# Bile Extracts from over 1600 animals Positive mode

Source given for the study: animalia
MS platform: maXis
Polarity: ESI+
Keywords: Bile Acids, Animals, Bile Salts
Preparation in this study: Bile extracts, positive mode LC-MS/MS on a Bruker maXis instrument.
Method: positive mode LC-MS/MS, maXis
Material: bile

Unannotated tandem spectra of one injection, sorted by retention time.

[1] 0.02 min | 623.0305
269.9383	40
287.9446	55
289.9447	64
290.9294	40
291.9418	42
331.9530	93
351.9573	68
353.9539	59
393.9698	218
395.9657	52
413.9767	145
415.9688	146
455.9894	168
457.9805	67
475.9918	203
477.9886	426
478.9901	54
540.0052	999
541.0071	98
558.0186	347
559.0195	39
623.0316	873

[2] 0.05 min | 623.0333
125.9915	46
269.9363	40
287.9458	41
289.9449	59
329.9607	38
331.9525	114
351.9586	78
353.9513	44
373.9614	47
393.9704	205
395.9656	51
413.9767	111
415.9742	123
455.9847	188
457.9850	53
475.9947	246
477.9892	435
540.0068	933
541.0081	139
558.0172	294
559.0152	45
623.0314	999

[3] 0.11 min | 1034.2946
301.1437	116
413.2644	999
414.2637	250
415.2296	30
415.2747	31
454.2872	29
644.0150	41

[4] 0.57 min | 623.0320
204.9729	45
248.9815	40
287.9439	56
289.9431	49
290.9229	47
329.9602	58
331.9557	112
351.9597	95
353.9536	59
393.9667	244
413.9763	134
415.9716	147
455.9243	37
455.9854	192
457.9834	74
475.9890	205
477.9850	361
478.9951	48
540.0056	999
541.0048	110
558.0157	348
623.0309	913

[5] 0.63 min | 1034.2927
189.0174	30
208.1046	28
301.0521	26
301.1358	139
413.0759	44
413.2639	999
414.2682	304
415.2610	59
622.0324	25

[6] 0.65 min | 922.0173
301.1351	27
413.2647	31
648.0224	33
661.8433	26
677.9875	34
789.9614	35
922.0203	999

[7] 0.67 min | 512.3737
103.0566	98
105.0353	46
105.0692	999
106.0750	54
122.0936	145
123.1012	80
149.0191	187
206.1330	49
331.2198	47
413.2644	217
414.2341	56

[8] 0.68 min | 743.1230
105.0678	312
122.0948	98
123.0985	30
413.2679	56
414.2723	30
540.0204	71
621.8006	22
621.8897	81
622.0315	999
623.0397	124
624.0358	70
644.0023	24

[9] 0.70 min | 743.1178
105.0458	41
105.0687	319
106.0742	42
107.0802	22
122.0960	109
349.2735	23
371.1421	21
413.2551	55
414.2610	33
477.9869	31
539.9832	34
540.9954	26
621.8715	41
622.0289	999
622.9362	21
623.0287	171
624.0402	39

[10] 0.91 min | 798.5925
149.0218	999
150.0286	80
157.0823	59
158.0804	66
159.0634	49
167.0344	371
175.0831	51
188.9921	44
190.0470	44
301.1420	98
391.2447	43
413.2577	797
414.2653	89

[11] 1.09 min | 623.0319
204.9740	43
269.9386	43
289.9467	66
329.9616	43
331.9536	131
351.9581	104
353.9586	51
373.9636	46
393.9709	235
395.9674	59
413.9752	156
415.9748	172
455.9865	197
457.9820	70
475.9940	226
477.9901	434
478.9818	59
540.0059	990
541.0085	139
558.0157	353
559.0223	61
623.0332	999

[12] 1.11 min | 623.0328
269.9375	39
287.9482	43
289.9431	80
291.9395	44
329.9591	43
331.9507	103
351.9581	80
353.9546	38
373.9617	40
393.9684	208
395.9641	53
413.9777	157
415.9743	121
455.9869	183
457.9798	56
475.9968	208
477.9901	387
540.0060	954
541.0120	119
558.0156	322
559.0199	47
623.0301	999

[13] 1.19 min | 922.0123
263.1368	30
606.8532	30
621.9922	34
622.0271	37
754.9799	32
790.0031	48
922.0126	999

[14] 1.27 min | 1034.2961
301.0850	20
301.1394	108
302.1443	29
413.2667	999
414.2717	274
415.2628	49
454.2799	29
644.0203	25

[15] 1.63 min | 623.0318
245.9409	38
274.9331	39
289.9423	72
291.9360	46
329.9627	40
331.9510	101
333.9442	51
351.9623	87
353.9559	55
393.9687	213
411.9803	49
413.9776	117
415.9721	125
455.9861	175
457.9890	65
475.9936	206
477.9887	371
478.9839	66
540.0054	955
541.0073	110
558.0150	321
623.0313	999

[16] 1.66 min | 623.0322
125.9891	50
289.9485	64
290.9303	49
291.9359	49
331.9528	133
333.9460	49
351.9589	98
353.9586	55
373.9634	46
393.9708	230
395.9651	53
413.9778	137
415.9697	130
455.9865	214
457.9815	76
475.9947	211
477.9898	399
478.9838	63
540.0071	999
541.0076	132
558.0151	333
623.0317	988

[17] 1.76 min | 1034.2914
301.1416	101
413.2625	999
414.1750	32
414.2699	321
415.2652	43
416.2512	28
644.0018	35

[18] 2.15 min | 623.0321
289.9433	62
290.9271	48
291.9392	61
331.9545	125
351.9600	80
352.9458	54
353.9522	46
373.9684	50
393.9726	224
413.9763	131
415.9695	156
455.9885	170
457.9835	70
475.9949	241
477.9260	54
477.9883	428
478.9894	56
540.0068	983
540.9968	120
558.0170	315
559.0176	43
623.0325	999

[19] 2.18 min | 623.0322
287.9420	43
289.9411	65
290.9286	56
329.9552	45
331.9540	114
333.9445	40
351.9590	79
353.9541	47
373.9625	45
393.9686	205
411.9814	42
413.9770	169
415.9735	168
455.9851	188
457.9849	86
475.9936	226
477.9908	366
540.0059	999
541.0096	158
558.0172	341
559.0215	53
623.0294	963

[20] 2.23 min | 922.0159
249.0987	22
677.8989	22
789.9910	37
814.4977	23
922.0192	999

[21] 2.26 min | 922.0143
301.1409	47
346.9739	29
413.2712	62
418.0167	23
432.8282	23
514.7536	25
565.9648	30
789.9846	40
922.0149	999

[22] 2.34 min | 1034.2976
301.1386	121
413.2650	999
414.2584	248
415.2744	32
454.2910	21
643.9990	25

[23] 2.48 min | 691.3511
146.0623	32
189.0206	45
226.0256	50
280.1638	36
299.1477	39
301.0714	999
301.1433	70
302.0722	137
303.0751	60
378.9958	33
397.8241	38
413.2134	67
413.2609	455
414.2696	135
415.2523	44
622.0048	32

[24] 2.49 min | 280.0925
108.0436	205
110.0597	24
124.0858	413
156.0112	437
157.0119	49
158.0105	24
186.0315	131
204.0444	999
205.0442	86
206.0417	51
213.1140	137
214.1199	27
280.0947	66

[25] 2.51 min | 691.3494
189.0181	33
226.0296	24
300.9332	21
301.0117	54
301.0715	999
301.1389	69
302.0726	153
303.0655	37
413.2625	441
414.2631	95

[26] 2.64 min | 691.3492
226.0281	36
301.0720	999
301.1412	97
302.0736	92
303.0676	53
413.1554	20
413.2645	361
414.2690	102
415.2753	24

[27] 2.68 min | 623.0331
125.9895	56
269.9348	44
287.9474	51
289.9427	70
329.9579	55
331.9514	93
333.9515	44
351.9622	71
353.9508	47
373.9617	50
393.9702	221
413.9750	151
415.9739	155
455.9873	225
457.9798	83
475.9919	210
477.9890	366
478.9929	62
540.0047	999
541.0114	88
558.0148	366
623.0323	923

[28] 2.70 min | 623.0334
269.9347	52
274.9329	40
289.9404	79
290.9258	41
311.9431	48
329.9603	44
331.9535	84
351.9606	124
353.9541	44
393.9704	182
413.9767	130
415.9720	160
455.9821	172
457.9791	68
475.9950	186
477.9888	374
478.9840	54
540.0063	999
541.0078	135
558.0198	361
559.0172	45
623.0331	972

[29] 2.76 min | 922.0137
301.0741	195
323.0466	36
413.2117	33
413.2577	62
414.2665	37
528.1572	35
666.4744	31
789.9744	34
922.0132	999

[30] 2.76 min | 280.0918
95.0604	43
105.0715	35
108.0426	296
110.0604	51
122.0764	47
124.0854	485
135.1134	39
149.0233	108
156.0119	312
158.0024	36
179.0269	36
186.0330	105
204.0448	999
205.0430	36
206.0419	101
213.1152	244
215.1277	43
217.0954	40
222.1412	37
241.0072	78
246.1264	41
246.2284	36

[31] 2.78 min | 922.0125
301.0719	139
302.0806	38
326.1720	28
413.2724	30
454.9252	29
473.9208	30
579.9655	29
677.9827	33
789.9873	31
837.4704	28
922.0159	999

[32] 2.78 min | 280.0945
108.0456	262
109.0481	59
124.0860	307
144.0843	52
149.0244	237
155.9867	71
156.0115	474
157.0146	61
167.0172	49
186.0347	143
203.9754	61
204.0449	999
205.0441	56
205.0966	44
205.9894	40
206.0384	41
213.0825	69
213.1104	163
218.1017	59
219.1003	44
233.1286	46
241.0016	51

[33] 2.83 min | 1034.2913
301.1427	132
302.1425	29
303.1526	22
413.2635	999
414.2667	249
415.2697	45
454.2974	25
644.0090	42

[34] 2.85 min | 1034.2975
301.1375	139
413.2655	999
414.2663	278
415.2777	57
454.2903	36
644.0175	44

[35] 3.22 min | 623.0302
269.9355	50
287.9463	40
289.9412	55
291.9408	38
331.9525	115
351.9600	98
353.9539	53
373.9684	37
391.9782	38
393.9688	221
395.9692	54
413.9728	117
415.9722	139
455.9881	192
457.9798	43
475.9905	211
477.9881	359
478.9830	58
540.0067	999
541.0155	102
558.0192	323
623.0309	962

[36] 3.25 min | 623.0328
269.9404	56
287.9452	51
289.9423	60
291.9406	47
331.9544	110
333.9495	51
351.9617	82
373.9679	48
393.9719	218
395.9644	45
413.9774	115
415.9739	131
455.9876	208
457.9809	89
475.9919	215
477.9917	398
478.9844	48
540.0069	974
541.0118	121
558.0157	322
559.0250	73
623.0314	999

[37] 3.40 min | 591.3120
120.0402	20
120.0941	21
188.1286	19
190.0419	20
215.1426	31
233.1446	35
240.9595	18
256.0562	19
291.9942	19
301.0796	21
361.1448	18
367.4425	22
381.2020	19
413.2645	20
414.2657	22
448.2890	46
466.2312	39
466.2981	291
467.3010	90
468.3013	56
573.2784	24
591.3111	999

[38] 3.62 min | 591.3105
112.0781	30
148.1275	23
171.1040	32
185.0808	24
195.1385	23
225.0703	31
316.1583	28
321.2138	25
354.1491	24
385.1693	23
413.1656	31
425.1336	34
448.2880	30
465.3043	23
466.1375	24
466.2961	263
467.2915	112
552.2310	56
554.2211	24
573.3041	49
589.2761	39
591.3110	999

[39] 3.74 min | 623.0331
125.9909	40
289.9407	54
290.9295	39
329.9516	36
331.9549	86
333.9518	40
351.9588	93
352.9482	39
353.9554	43
393.9719	216
413.9763	132
415.9707	116
455.9859	193
457.9812	52
475.9934	175
477.9911	331
478.9944	58
540.0071	999
541.0086	109
558.0162	342
559.0223	39
623.0320	875

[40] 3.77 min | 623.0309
204.9737	43
269.9381	40
289.9434	68
290.9308	44
331.9541	139
333.9486	43
351.9612	92
353.9525	48
373.9667	51
393.9716	223
395.9689	55
413.9773	129
415.9698	128
455.9884	194
457.9842	54
475.9937	233
477.9884	339
478.9814	45
540.0052	999
541.0088	95
558.0159	297
623.0342	829

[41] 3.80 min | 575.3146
145.1029	53
159.1194	48
184.0777	77
208.0724	108
223.1525	74
227.1049	54
227.1382	67
234.1345	52
319.2479	65
337.2113	54
337.2379	54
449.3172	47
450.2660	128
450.3074	214
451.3086	120
462.2676	140
463.2529	54
463.2767	56
554.2220	50
554.2575	46
573.2456	79
575.3126	999

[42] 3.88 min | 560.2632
149.1315	47
173.1269	42
239.0781	44
240.9939	58
251.1813	41
257.1280	61
353.1099	42
378.1185	44
383.1302	41
413.2666	45
420.1726	46
558.2369	64
558.2830	47
560.2611	999

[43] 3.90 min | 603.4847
130.1523	23
135.1046	21
181.0339	24
216.0735	24
235.0482	22
267.0780	23
283.1110	22
393.1967	25
406.1880	23
413.2713	47
430.3354	42
431.3341	26
449.3497	28
466.1161	25
486.2914	25
501.4049	76
519.3050	23
519.4111	244
520.4133	98
524.1715	28
554.1045	21
603.4869	999

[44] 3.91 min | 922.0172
167.0406	44
225.0782	35
301.1480	48
336.1996	38
413.2684	63
489.1692	39
514.9415	35
530.2216	82
531.1964	42
612.2034	38
789.9803	44
862.3387	43
919.5396	35
922.0161	999

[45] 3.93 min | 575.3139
209.1237	77
234.1538	113
337.2343	91
344.8250	61
356.2057	59
356.2670	70
357.2453	61
357.2707	100
400.2590	65
413.2629	77
448.2983	70
450.2565	86
450.2999	304
451.3072	108
462.1820	74
462.2597	71
479.3300	71
536.2395	98
554.2189	146
572.2531	88
573.2542	70
575.3186	999

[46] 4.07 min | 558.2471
157.0867	100
181.0961	106
185.1312	73
196.9836	76
199.1391	84
208.0758	131
225.1731	68
232.0880	76
241.1469	69
263.1025	71
310.1313	70
317.2217	99
371.1111	82
413.2354	72
462.2848	84
480.2538	112
488.2468	69
556.2292	140
558.2435	999

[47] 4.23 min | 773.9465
319.2398	25
337.2510	155
338.2546	43
462.2660	999
463.2688	292
464.2658	91
480.2768	451
481.2787	127
482.2788	43
498.2870	287
499.2890	87
500.2886	28
516.2971	105
517.2992	33

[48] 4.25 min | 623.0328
287.9468	49
289.9432	68
290.9272	36
329.9553	43
331.9530	86
351.9622	90
352.9444	37
353.9553	55
373.9661	45
393.9677	177
395.9659	37
413.9740	131
415.9734	131
455.9856	162
457.9838	45
475.9952	199
477.9891	359
478.9836	45
540.0060	972
541.0076	100
558.0163	308
623.0320	999

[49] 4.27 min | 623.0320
269.9375	56
287.9488	51
289.9436	81
290.9269	41
329.9603	45
331.9533	113
351.9589	88
353.9554	46
373.9631	58
393.9695	245
395.9675	48
413.9772	159
415.9727	153
455.9875	197
457.9804	52
475.9940	247
477.9879	424
540.0065	999
541.0079	112
558.0175	354
559.0230	45
623.0322	906

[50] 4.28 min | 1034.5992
337.2513	138
338.2539	36
462.2659	999
463.2693	334
464.2672	107
465.2696	20
480.2760	484
481.2797	156
482.2769	50
498.2863	311
499.2898	104
500.2878	30
516.2974	112
517.3011	39
1031.5967	54
1032.5990	36

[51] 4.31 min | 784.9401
126.0216	43
337.2522	176
338.2519	42
395.2517	38
413.2650	71
462.2669	871
463.2666	272
464.2676	102
480.2754	346
481.2816	125
482.2836	31
484.2492	34
498.2871	194
499.2824	51
502.2539	86
516.2964	73
520.2664	189
521.2704	68
522.2668	28
538.2808	999
539.2845	289
540.2810	87

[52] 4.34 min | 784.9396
148.0022	53
184.0767	168
337.2525	163
395.2577	64
462.1836	90
462.2623	892
463.2152	56
463.2697	223
464.2643	223
465.2899	51
480.2843	424
481.2963	98
484.2579	55
498.2875	225
499.2977	58
502.2576	81
520.2766	320
521.2767	89
538.2818	999
539.2867	339
540.2691	102
560.2629	85

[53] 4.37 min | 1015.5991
319.2460	26
337.2004	23
337.2509	143
338.2525	46
462.2651	999
463.2689	300
464.2766	340
465.2851	105
466.2796	27
480.2771	399
481.2765	119
482.2789	58
483.2978	23
498.2880	211
499.2930	55
500.2963	31
516.3041	77
517.3046	27
520.2700	20
538.2785	24

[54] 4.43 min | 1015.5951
337.2178	35
337.2523	162
338.2512	35
462.1704	52
462.2660	999
463.1966	22
463.2703	266
464.2797	394
465.2302	25
465.2814	86
466.2707	29
480.2791	398
481.2812	122
482.2848	93
498.2902	201
499.2919	53
500.2818	23
500.3090	34
504.2826	23
516.2952	58
517.3046	20
520.2830	21

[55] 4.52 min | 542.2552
148.0007	59
150.0044	30
232.0806	15
268.0384	17
306.1522	17
331.0052	16
348.2219	15
350.1448	15
396.2591	22
399.1451	22
413.2349	33
414.2176	15
451.1228	17
452.3089	15
485.2202	16
485.2654	36
503.2306	16
522.2167	18
524.2123	29
536.2022	17
540.2164	26
542.2533	999

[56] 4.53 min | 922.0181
130.0540	40
134.9793	38
149.0161	36
293.1346	39
410.8275	35
542.2538	77
543.2590	46
544.2462	39
554.2531	140
555.2152	36
560.2693	65
562.2766	39
612.2350	36
681.2000	36
789.9861	56
922.0181	999

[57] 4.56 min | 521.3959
133.0995	70
147.1107	109
148.0017	999
149.0125	76
149.9980	81
185.1333	72
231.1542	73
339.2592	93
340.2783	77
377.2486	174
485.2584	113
485.3757	423
486.2621	289
486.3787	139
487.3800	72
502.2148	84
502.2595	327
503.2699	127
503.3714	191
504.2540	82
504.2715	87
504.3890	99

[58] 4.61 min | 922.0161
207.0228	45
407.9741	49
413.1857	45
413.2722	43
414.2553	54
423.1535	45
462.2755	55
480.2825	44
498.2780	50
527.3563	44
529.3503	58
530.3607	48
534.3045	47
554.2329	47
648.2129	45
726.2066	41
782.2570	43
788.1152	47
789.9971	42
922.0157	999

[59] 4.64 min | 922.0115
184.0713	64
320.9070	60
413.2733	75
462.2522	58
463.2485	50
492.1867	57
498.2805	58
516.3302	51
537.3309	58
543.2338	53
554.2482	53
560.2688	61
565.9553	59
790.0048	106
922.0119	999

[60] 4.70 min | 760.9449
148.0019	46
184.0822	36
208.0677	40
354.1737	27
462.2482	65
464.1657	30
464.2807	999
465.2841	342
466.2917	108
467.2703	29
480.2700	35
482.2904	103
483.3014	44
486.2645	274
487.2672	96
500.2930	44
504.2715	264
505.2898	55
506.2851	33
522.2869	619
523.2844	208
524.2926	50

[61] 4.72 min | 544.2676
126.0175	14
157.0862	13
169.0977	12
187.1594	17
233.0439	17
234.0647	19
242.0079	15
422.3229	38
423.3510	14
484.2311	13
491.2918	13
520.2368	15
524.2101	12
524.2432	14
525.2384	21
526.2489	34
538.1815	14
538.2312	12
541.1663	12
542.1788	24
542.2448	104
544.2669	999

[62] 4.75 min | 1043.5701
464.2841	210
465.2883	91
482.2935	112
483.2941	50
490.3040	60
500.2832	102
501.3112	59
502.3205	44
504.2781	73
522.2886	410
523.2922	229
524.2662	69
544.2697	999
545.2763	344
546.2667	62
1021.6038	50
1022.6000	68
1023.5514	68
1038.5647	47
1039.5564	97
1041.5498	49
1043.5739	144

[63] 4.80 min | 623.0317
269.9359	41
289.9428	65
290.9260	36
291.9386	52
331.9543	99
333.9487	37
351.9634	88
353.9548	43
373.9631	44
393.9674	163
395.9645	37
413.9748	149
415.9717	131
455.9863	169
457.9862	54
475.9938	213
477.9866	334
540.0062	999
541.0118	110
558.0198	327
559.0176	46
623.0322	947
